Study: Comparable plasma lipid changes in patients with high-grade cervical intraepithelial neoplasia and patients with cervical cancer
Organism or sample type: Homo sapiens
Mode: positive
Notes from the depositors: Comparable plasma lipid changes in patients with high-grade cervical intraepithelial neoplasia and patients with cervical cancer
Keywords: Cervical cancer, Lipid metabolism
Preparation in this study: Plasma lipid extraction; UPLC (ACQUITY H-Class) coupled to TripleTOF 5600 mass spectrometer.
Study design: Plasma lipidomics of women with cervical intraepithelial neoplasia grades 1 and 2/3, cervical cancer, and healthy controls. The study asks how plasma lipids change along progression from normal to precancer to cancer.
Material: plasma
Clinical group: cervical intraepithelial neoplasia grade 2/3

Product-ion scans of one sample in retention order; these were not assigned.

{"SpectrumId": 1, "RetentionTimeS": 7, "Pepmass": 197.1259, "Mz": [113.032,152.927,155.082,197.124,197.130], "intensity": [337,554,663,1000,891]}

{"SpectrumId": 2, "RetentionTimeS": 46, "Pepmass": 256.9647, "Mz": [59.067,173.127,240.154,256.964], "intensity": [57,115,115,1000]}

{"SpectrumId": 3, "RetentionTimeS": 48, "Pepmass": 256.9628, "Mz": [59.061,98.977,173.128,201.163,240.137,256.963], "intensity": [85,85,85,85,85,1000]}

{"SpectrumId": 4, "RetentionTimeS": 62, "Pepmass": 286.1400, "Mz": [59.064,201.051,201.059,209.151,251.202,286.137,286.142], "intensity": [37,116,153,37,75,1000,728]}

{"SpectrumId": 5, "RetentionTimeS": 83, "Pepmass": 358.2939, "Mz": [85.028,256.978,299.215,341.076,341.090,341.095,341.100,358.294], "intensity": [52,52,81,81,322,215,134,1000]}

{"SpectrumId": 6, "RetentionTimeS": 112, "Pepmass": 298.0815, "Mz": [109.105,112.120,248.241,256.960,256.969,266.247,281.282,282.043,282.048,282.055,282.062,298.079], "intensity": [244,244,500,1000,744,244,122,122,378,378,244,244]}

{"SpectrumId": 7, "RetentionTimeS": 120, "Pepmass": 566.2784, "Mz": [250.286,287.287,288.159,459.869,459.902,486.965,504.033,506.170,506.284,507.067,508.158,508.267,513.094,566.274,566.281], "intensity": [52,52,52,52,52,52,52,52,52,52,52,52,52,1000,474]}

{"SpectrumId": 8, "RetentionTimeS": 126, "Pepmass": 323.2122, "Mz": [84.085,239.010,240.136,244.942,245.161,259.223,262.892,262.951], "intensity": [1000,500,500,500,500,500,500,500]}

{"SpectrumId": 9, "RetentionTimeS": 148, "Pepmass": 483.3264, "Mz": [59.063,466.374,481.810,483.328], "intensity": [47,145,93,1000]}

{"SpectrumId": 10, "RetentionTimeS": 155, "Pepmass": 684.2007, "Mz": [250.980,621.182,622.073,624.186,684.195,684.202], "intensity": [54,54,54,54,832,1000]}

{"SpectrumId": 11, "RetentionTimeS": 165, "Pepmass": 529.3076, "Mz": [184.067,184.072,280.177,319.188,511.308,527.745,529.304,529.310], "intensity": [744,500,122,122,378,244,1000,744]}

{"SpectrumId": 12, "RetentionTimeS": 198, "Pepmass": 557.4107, "Mz": [83.084,301.213,548.890,548.910,557.407,557.414], "intensity": [54,109,168,223,1000,832]}

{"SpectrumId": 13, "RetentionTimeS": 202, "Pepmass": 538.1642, "Mz": [281.042,282.048,283.045,479.211,505.122,521.124,521.133,538.162,538.171], "intensity": [88,88,137,88,137,137,137,1000,774]}

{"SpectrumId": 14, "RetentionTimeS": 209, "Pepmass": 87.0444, "Mz": [59.051,69.070,70.032,70.067,87.042,87.048], "intensity": [328,80,80,168,1000,424]}

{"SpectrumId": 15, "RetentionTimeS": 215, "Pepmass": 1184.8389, "Mz": [133.081,1122.778,1122.967,1123.081,1123.185,1123.346,1123.753,1184.836,1184.851], "intensity": [53,53,53,53,53,53,53,668,1000]}

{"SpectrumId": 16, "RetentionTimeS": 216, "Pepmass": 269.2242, "Mz": [67.057,133.101,159.111,173.135,213.162,213.166,214.168,223.153,224.915,224.985,225.097,226.165,227.103,227.130,227.171,227.173,227.192,227.201,233.110,233.149,251.166,251.175,251.188,251.197,251.235,269.223,269.225,269.227], "intensity": [44,89,89,89,89,89,89,44,44,44,44,44,44,44,44,44,44,44,44,44,44,44,44,44,44,862,409,1000]}

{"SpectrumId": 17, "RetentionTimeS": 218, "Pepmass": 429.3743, "Mz": [59.067], "intensity": [1000]}

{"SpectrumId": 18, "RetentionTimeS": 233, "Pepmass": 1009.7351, "Mz": [128.975,906.467,925.904,927.237,930.799,947.625,947.794,947.903,948.826,1009.732,1009.750], "intensity": [40,40,40,40,40,40,40,40,40,542,1000]}

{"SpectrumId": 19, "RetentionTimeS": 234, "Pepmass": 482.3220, "Mz": [341.289,341.304,341.315,465.374,482.320], "intensity": [223,777,168,277,1000]}

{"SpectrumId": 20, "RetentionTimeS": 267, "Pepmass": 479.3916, "Mz": [59.062,88.109,88.112,88.117,89.115,359.965,391.282,479.389,479.395], "intensity": [39,200,482,278,122,39,39,1000,761]}

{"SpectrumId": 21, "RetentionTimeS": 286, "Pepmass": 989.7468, "Mz": [744.680,803.709,805.753,805.805,808.808,839.794,842.036,865.733,869.875,883.693,885.862,928.069,929.296,989.733,989.755], "intensity": [97,97,97,97,97,97,97,97,97,97,97,97,97,1000,903]}

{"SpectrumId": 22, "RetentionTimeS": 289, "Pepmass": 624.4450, "Mz": [133.081,431.373,431.384,431.390,431.405,607.396,607.417,615.930,624.437,624.451], "intensity": [52,263,526,474,263,103,160,103,1000,577]}

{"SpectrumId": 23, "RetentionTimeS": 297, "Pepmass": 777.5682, "Mz": [391.282,715.902,733.861,777.559,777.575], "intensity": [49,98,98,804,1000]}

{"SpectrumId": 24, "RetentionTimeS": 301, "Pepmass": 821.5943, "Mz": [343.008,430.241,738.787,743.772,759.495,759.892,759.954,760.831,761.287,772.603,821.586,821.598,821.606], "intensity": [47,47,47,47,47,47,47,47,47,47,1000,668,430]}

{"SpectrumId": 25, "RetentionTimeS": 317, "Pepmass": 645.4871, "Mz": [133.081,171.829,560.867,562.765,563.342,583.305,585.316,645.486], "intensity": [44,44,44,44,44,44,44,1000]}

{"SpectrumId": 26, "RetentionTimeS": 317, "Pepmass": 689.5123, "Mz": [402.377,441.281,627.804,628.073,629.097,629.848,645.235,645.788,645.845,645.931,689.503,689.514], "intensity": [46,46,46,46,46,46,46,46,46,46,1000,763]}

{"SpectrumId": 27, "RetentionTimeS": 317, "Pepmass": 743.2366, "Mz": [59.069,743.226,743.242], "intensity": [138,453,1000]}

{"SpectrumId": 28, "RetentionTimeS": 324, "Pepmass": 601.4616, "Mz": [199.130,592.919,593.428,601.464], "intensity": [57,114,114,1000]}

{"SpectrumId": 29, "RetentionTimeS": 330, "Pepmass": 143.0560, "Mz": [59.066,82.997,84.077,101.012,101.105,101.109,102.092,125.026,143.052], "intensity": [509,509,509,509,328,836,328,328,1000]}

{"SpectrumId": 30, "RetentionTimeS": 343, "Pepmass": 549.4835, "Mz": [540.895,549.486], "intensity": [313,1000]}

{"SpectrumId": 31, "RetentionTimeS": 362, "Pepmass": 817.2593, "Mz": [817.216,817.224,817.232,817.245,817.253,817.269,817.495,817.580,817.588,817.608,817.632,817.657,817.669], "intensity": [125,251,417,1000,708,712,81,125,125,206,413,579,206]}

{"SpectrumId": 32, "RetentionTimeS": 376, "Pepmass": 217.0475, "Mz": [59.069,89.061,98.970,98.977,111.114,157.021,158.011,158.016,199.164,217.045], "intensity": [98,402,196,196,196,196,804,1000,196,696]}

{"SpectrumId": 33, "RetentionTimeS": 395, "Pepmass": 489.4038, "Mz": [59.061,59.069,328.250,348.148,364.356,405.033,409.373,410.165,412.940,430.191,431.334,431.827,489.398,489.407], "intensity": [85,85,43,43,43,43,43,43,43,43,43,43,1000,694]}

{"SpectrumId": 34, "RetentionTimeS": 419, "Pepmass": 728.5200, "Mz": [728.434,728.472,728.491,728.514,728.522,728.533,728.548,728.564,728.575,728.586,728.594,728.609,728.617,728.796,728.838,728.876], "intensity": [65,127,674,838,711,1000,388,292,416,603,382,286,189,31,31,62]}

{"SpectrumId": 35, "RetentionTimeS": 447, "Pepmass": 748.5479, "Mz": [140.072,675.505,675.527,675.538,675.545,675.560,748.542,748.550], "intensity": [57,114,177,349,234,234,937,1000]}

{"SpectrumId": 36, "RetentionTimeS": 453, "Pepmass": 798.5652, "Mz": [796.077,798.555,798.563], "intensity": [53,637,1000]}

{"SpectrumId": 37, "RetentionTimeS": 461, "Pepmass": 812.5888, "Mz": [754.507,754.522,754.530,754.538,754.546,754.554,812.579,812.587,812.595], "intensity": [402,726,1000,645,726,722,977,899,818]}

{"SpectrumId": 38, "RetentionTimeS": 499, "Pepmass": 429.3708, "Mz": [429.155,429.201,429.239,429.245,429.272,429.277,429.283,429.298,429.310,429.351,429.362,429.371,429.380,429.395], "intensity": [99,131,99,99,226,325,749,554,264,573,774,1000,923,366]}

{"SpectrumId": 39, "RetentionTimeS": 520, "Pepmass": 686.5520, "Mz": [571.523,571.537,571.550,571.557,669.519,686.549], "intensity": [92,378,613,424,143,1000]}

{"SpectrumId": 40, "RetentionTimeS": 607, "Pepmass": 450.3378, "Mz": [59.064,59.068,60.064,60.076,60.089,124.992,142.130,209.028,450.337], "intensity": [238,238,93,47,47,47,47,47,1000]}
